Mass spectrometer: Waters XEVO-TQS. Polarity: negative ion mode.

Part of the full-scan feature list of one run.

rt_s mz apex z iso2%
549 794.427 1.3e7 - -
549 793.018 1.3e7 - -
551 742.124 3.0e7 - -
553 742.252 3.9e7 - -
553 742.572 3.8e7 - -
553 742.380 3.8e7 - -
553 805.822 3.8e7 - -
553 805.950 3.6e7 - -
553 742.316 3.5e7 - -
553 805.886 3.4e7 - -
553 742.636 3.4e7 - -
553 742.700 3.3e7 - -
553 742.188 3.2e7 - -
553 742.764 2.8e7 - -
553 741.996 2.7e7 - -
553 743.020 2.5e7 - -
553 742.892 2.3e7 - -
553 743.212 2.2e7 - -
553 743.404 2.0e7 - -
553 741.932 1.8e7 - -
553 743.660 1.8e7 - -
553 829.957 1.7e7 - -
553 743.532 1.7e7 - -
553 743.468 1.6e7 - -
553 743.596 1.6e7 - -
553 744.300 1.5e7 - -
555 768.627 3.8e7 - -
555 740.075 3.7e7 - -
555 739.883 3.6e7 - -
555 740.011 3.5e7 - -
555 739.755 3.4e7 - -
555 740.267 3.4e7 - -
555 830.597 3.3e7 - -
555 740.139 3.3e7 - -
555 788.537 3.3e7 - -
555 806.014 3.3e7 - -
555 739.819 3.2e7 - -
555 830.341 3.2e7 - -
555 806.078 3.2e7 - -
555 790.714 3.1e7 - -
